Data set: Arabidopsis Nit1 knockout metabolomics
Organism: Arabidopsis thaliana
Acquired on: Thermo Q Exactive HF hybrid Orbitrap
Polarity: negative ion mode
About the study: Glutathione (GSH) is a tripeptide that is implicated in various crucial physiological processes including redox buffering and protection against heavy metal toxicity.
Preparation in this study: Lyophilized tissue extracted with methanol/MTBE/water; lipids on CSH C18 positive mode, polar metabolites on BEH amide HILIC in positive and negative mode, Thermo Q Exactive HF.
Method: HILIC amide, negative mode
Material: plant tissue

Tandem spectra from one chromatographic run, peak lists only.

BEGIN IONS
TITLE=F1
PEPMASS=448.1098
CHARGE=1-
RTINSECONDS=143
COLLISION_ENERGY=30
61.987 100
END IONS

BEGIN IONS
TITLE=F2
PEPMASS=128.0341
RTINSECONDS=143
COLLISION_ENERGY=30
68.289 2
92.036 2
128.034 100
END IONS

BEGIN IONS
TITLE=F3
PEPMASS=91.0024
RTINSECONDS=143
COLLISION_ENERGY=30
50.336 100
82.934 81
END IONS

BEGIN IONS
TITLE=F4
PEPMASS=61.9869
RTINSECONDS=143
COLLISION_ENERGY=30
61.987 100
END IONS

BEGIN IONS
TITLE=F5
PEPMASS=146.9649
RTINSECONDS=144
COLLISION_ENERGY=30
61.987 100
87.008 6
END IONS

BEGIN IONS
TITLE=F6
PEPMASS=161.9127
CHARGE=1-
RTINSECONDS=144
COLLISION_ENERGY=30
61.987 11
115.920 100
161.913 29
END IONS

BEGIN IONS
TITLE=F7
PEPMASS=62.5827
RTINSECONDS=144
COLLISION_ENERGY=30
61.987 100
62.984 3
62.991 1
END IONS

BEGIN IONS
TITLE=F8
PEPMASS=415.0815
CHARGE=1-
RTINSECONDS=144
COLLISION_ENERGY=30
61.987 100
END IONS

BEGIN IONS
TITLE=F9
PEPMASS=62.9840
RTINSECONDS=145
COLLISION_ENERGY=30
62.984 100
62.991 31
END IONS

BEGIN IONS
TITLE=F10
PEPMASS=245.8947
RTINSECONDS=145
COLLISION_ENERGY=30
61.987 100
199.901 40
245.895 40
END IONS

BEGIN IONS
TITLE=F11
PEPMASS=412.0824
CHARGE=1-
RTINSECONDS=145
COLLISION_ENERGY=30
61.987 100
160.022 4
187.033 19
END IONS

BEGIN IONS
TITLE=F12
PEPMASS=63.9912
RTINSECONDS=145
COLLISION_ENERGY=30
63.991 100
END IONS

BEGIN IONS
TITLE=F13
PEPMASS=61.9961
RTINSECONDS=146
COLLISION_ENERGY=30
61.987 100
END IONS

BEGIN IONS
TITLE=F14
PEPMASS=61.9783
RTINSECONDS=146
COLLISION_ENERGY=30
61.987 100
END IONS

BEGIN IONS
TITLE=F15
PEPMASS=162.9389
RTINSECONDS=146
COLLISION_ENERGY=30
61.987 100
116.920 20
END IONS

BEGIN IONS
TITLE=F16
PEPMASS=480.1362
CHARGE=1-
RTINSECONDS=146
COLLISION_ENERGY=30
61.987 100
END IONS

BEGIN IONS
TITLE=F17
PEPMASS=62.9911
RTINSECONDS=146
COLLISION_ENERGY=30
62.984 100
62.991 31
END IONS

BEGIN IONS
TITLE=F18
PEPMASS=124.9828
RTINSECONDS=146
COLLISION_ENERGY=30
55.621 49
61.987 100
62.016 45
76.440 43
78.417 50
END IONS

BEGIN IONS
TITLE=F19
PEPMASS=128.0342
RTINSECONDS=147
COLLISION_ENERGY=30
62.817 3
81.701 3
88.139 2
115.067 3
128.034 100
END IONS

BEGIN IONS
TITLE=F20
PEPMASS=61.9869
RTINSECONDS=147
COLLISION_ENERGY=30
61.987 100
END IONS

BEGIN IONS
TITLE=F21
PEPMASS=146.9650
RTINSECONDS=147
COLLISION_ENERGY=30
61.987 100
END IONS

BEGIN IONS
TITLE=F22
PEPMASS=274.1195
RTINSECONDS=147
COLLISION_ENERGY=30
61.987 100
END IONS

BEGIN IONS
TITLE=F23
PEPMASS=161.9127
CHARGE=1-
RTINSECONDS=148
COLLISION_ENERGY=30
61.987 11
115.920 100
161.913 30
END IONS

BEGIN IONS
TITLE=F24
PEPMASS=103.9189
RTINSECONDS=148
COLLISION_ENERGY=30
50.527 1
103.919 100
END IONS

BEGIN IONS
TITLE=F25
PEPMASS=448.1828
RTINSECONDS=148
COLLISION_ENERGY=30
61.987 100
END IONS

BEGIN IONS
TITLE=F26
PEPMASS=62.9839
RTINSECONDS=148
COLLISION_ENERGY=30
62.984 100
62.991 31
END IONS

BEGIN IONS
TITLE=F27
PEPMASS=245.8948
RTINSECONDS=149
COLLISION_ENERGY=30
61.987 100
199.901 39
245.895 43
END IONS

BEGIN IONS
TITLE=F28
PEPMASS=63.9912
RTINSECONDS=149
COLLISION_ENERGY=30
63.991 100
END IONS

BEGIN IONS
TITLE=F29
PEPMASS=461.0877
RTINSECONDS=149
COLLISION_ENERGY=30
61.987 100
220.061 5
END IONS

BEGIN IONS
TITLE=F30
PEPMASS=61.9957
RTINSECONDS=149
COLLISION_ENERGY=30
61.987 100
END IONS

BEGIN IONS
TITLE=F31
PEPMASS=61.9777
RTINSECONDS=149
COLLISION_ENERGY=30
61.987 100
END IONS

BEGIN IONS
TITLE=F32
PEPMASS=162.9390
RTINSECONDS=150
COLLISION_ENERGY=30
61.987 100
116.920 19
END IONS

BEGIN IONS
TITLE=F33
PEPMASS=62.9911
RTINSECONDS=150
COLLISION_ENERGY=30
62.984 100
62.991 29
END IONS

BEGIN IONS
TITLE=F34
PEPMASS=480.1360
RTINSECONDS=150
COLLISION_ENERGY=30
61.987 100
END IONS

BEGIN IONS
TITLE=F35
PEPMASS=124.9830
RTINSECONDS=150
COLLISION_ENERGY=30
50.662 42
52.291 41
61.987 100
73.427 41
122.917 39
END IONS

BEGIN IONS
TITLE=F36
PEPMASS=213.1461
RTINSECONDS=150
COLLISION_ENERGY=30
61.987 100
64.969 40
103.919 87
149.116 44
149.912 44
END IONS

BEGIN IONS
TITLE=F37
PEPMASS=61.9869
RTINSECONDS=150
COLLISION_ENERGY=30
61.987 100
END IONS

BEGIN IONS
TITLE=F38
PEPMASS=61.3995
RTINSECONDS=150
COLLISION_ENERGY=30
61.400 47
61.581 31
61.724 14
61.725 16
61.853 100
END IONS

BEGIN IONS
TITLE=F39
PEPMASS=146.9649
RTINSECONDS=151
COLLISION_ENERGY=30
61.987 100
END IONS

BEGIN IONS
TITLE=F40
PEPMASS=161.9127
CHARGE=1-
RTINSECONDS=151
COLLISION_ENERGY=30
61.987 8
115.920 100
161.913 30
END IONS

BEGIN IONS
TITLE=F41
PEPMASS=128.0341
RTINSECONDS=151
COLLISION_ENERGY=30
51.212 2
59.539 2
77.602 2
82.028 2
128.034 100
END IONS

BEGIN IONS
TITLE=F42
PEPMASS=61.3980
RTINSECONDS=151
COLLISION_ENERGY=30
61.398 85
61.580 100
61.853 85
END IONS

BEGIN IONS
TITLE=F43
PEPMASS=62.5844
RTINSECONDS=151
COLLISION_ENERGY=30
61.987 100
62.984 3
62.991 1
END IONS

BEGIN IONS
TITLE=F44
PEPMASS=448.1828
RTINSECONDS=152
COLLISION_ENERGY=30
61.987 100
END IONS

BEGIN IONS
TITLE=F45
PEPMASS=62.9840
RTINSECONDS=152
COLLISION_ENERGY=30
62.984 100
62.991 31
END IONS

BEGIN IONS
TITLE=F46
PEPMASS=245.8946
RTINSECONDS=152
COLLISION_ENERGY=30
61.987 100
199.901 42
245.895 36
END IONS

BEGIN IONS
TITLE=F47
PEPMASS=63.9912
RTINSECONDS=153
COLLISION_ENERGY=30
63.991 100
END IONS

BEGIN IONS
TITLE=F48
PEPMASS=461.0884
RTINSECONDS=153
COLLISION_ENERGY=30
61.987 100
220.061 4
END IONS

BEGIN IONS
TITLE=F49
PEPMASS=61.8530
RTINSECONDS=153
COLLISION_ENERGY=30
61.987 100
END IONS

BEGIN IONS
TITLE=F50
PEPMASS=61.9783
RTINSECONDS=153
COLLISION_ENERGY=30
61.987 100
END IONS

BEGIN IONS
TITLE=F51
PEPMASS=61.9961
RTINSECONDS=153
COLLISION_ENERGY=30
61.987 100
END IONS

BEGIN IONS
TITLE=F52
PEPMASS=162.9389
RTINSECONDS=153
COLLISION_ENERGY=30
61.987 100
116.920 17
END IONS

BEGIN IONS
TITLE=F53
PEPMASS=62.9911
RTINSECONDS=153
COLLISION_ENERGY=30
62.984 100
62.991 29
END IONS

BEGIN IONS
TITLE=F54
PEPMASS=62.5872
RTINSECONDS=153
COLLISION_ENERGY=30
61.987 100
62.984 3
62.991 1
END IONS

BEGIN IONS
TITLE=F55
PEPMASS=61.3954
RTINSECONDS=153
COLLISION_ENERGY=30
61.395 67
61.724 8
61.853 100
END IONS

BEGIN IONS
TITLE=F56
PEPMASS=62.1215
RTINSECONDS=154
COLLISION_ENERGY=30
61.987 100
END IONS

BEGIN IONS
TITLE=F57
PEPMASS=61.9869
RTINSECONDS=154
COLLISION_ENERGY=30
61.987 100
END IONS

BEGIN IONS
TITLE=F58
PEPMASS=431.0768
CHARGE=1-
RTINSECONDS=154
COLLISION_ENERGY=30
61.987 100
190.050 10
END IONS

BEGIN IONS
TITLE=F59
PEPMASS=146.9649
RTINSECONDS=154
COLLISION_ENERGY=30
61.987 100
END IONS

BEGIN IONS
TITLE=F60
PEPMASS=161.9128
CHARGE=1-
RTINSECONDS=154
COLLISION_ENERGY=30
61.987 9
115.920 100
161.913 29
END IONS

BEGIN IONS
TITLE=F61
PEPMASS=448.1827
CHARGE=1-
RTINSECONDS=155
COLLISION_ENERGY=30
61.987 100
END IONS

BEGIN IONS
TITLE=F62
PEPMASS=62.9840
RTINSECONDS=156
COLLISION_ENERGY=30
62.984 100
62.991 31
END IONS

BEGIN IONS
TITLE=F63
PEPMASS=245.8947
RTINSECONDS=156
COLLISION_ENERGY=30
61.987 100
199.901 43
245.895 49
END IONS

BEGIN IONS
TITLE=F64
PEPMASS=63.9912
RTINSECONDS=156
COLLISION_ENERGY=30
63.991 100
END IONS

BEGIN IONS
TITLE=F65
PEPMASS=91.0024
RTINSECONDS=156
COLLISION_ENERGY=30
53.289 78
64.563 87
68.941 100
78.796 86
END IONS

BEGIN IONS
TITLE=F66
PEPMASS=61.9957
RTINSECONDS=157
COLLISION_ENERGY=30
61.987 100
END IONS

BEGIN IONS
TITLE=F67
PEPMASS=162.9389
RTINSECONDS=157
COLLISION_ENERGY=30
61.987 100
116.920 15
END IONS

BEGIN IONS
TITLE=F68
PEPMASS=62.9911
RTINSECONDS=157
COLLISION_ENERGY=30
62.984 100
62.991 31
END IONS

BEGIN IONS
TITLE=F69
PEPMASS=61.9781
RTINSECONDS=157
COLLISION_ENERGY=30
61.987 100
END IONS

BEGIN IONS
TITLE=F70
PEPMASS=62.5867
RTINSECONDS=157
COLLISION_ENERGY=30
61.987 100
62.984 3
62.991 1
END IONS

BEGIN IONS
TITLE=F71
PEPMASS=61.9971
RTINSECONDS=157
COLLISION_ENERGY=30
61.987 100
END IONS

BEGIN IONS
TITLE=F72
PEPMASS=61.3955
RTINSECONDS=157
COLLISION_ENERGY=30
61.394 100
61.398 42
61.581 41
END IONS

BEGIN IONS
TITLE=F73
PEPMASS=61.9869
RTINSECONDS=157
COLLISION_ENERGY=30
61.987 100
END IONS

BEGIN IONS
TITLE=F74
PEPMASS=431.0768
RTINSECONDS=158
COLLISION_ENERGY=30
61.987 100
190.050 8
END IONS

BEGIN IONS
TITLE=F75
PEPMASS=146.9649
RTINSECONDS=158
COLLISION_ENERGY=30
61.987 100
END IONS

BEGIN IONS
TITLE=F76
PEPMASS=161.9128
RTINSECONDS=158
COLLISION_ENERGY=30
61.987 10
115.920 100
161.913 29
END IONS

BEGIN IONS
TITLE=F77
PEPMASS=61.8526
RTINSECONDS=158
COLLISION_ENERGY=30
61.987 100
END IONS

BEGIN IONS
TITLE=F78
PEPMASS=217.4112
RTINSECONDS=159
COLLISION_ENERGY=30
63.372 47
85.028 61
114.364 43
124.890 79
149.476 39
188.894 100
END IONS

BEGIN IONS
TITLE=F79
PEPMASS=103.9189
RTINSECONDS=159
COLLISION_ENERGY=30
66.066 1
103.919 100
END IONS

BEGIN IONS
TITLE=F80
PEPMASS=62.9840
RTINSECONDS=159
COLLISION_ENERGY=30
62.984 100
62.991 31
END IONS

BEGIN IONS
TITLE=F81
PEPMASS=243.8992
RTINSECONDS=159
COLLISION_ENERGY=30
61.987 100
197.906 43
243.899 42
END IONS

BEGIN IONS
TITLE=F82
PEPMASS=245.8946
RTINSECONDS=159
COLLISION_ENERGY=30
61.987 100
199.901 39
245.895 41
END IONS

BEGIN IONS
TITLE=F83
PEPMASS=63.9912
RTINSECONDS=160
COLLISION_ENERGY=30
63.991 100
END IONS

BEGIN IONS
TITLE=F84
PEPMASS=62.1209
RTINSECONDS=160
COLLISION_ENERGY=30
61.987 100
END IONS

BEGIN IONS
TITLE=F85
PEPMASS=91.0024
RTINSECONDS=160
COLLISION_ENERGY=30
54.871 94
58.411 89
71.202 100
71.340 98
81.482 94
END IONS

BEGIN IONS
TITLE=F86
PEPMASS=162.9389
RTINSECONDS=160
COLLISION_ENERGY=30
61.987 100
116.920 13
END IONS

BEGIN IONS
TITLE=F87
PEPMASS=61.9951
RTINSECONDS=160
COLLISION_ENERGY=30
61.987 100
END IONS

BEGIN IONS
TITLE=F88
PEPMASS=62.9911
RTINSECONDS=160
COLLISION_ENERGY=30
62.984 100
62.991 31
END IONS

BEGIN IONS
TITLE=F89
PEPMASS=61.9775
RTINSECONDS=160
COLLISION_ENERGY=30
61.987 100
END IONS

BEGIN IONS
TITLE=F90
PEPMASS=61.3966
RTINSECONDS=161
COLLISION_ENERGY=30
61.395 60
61.399 33
61.580 100
61.855 44
END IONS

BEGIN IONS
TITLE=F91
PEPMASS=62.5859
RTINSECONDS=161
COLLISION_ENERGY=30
61.987 100
62.984 3
62.991 1
END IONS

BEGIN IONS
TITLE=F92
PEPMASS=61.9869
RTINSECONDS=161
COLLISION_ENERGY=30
61.987 100
END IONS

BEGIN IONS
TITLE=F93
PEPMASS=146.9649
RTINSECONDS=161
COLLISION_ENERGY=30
61.987 100
END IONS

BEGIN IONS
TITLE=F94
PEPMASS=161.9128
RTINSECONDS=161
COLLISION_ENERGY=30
61.987 8
115.920 100
161.913 28
END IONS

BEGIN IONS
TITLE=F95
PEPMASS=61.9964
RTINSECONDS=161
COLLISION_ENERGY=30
61.987 100
END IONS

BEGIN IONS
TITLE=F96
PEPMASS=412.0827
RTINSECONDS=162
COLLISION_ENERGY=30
61.987 100
END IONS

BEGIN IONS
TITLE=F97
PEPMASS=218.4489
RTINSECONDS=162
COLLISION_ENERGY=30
50.649 99
52.620 91
65.883 85
138.678 100
176.735 96
END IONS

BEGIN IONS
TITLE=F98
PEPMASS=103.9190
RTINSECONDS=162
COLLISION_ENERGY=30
58.987 1
74.023 1
80.104 1
103.919 100
END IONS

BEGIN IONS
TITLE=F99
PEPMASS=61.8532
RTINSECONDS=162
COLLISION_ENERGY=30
61.987 100
END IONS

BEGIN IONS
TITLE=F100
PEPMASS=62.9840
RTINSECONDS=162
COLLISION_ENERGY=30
62.984 100
62.991 30
END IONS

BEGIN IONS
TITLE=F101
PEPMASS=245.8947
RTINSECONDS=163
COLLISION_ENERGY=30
61.987 100
199.901 37
245.895 35
END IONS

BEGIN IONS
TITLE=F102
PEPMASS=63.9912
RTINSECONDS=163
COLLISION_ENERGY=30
63.991 100
END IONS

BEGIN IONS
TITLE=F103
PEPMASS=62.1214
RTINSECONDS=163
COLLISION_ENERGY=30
61.987 100
END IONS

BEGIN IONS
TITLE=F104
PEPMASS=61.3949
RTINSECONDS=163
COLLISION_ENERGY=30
61.392 18
61.396 100
61.579 33
61.854 96
END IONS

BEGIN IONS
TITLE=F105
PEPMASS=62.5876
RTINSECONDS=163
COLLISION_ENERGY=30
61.987 100
62.984 3
62.991 1
END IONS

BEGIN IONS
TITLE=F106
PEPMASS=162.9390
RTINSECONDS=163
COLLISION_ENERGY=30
61.987 100
116.920 15
END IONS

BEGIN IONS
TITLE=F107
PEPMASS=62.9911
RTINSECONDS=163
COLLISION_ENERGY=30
62.984 100
62.991 31
END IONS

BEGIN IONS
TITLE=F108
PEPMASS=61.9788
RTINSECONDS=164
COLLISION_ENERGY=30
61.987 100
END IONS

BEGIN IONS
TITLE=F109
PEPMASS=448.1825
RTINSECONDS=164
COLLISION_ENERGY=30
61.987 100
END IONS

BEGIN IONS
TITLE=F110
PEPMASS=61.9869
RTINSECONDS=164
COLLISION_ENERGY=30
61.987 100
END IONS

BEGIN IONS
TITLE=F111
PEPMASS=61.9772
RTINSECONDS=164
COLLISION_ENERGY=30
61.987 100
END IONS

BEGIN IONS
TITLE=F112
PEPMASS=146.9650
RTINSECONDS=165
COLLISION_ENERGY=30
61.987 100
END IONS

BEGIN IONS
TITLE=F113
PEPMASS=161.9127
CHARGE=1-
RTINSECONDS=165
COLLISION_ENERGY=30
61.987 7
115.920 100
161.913 30
END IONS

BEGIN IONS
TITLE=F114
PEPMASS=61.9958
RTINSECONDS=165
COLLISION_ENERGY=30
61.987 100
END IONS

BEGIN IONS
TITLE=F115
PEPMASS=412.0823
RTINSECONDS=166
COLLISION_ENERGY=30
61.987 100
END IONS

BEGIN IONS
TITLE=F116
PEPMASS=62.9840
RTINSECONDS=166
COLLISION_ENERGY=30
62.984 100
62.991 32
END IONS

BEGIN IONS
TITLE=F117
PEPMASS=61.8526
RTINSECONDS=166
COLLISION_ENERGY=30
61.987 100
END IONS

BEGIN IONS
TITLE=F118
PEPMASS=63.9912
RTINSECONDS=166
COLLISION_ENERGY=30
63.991 100
END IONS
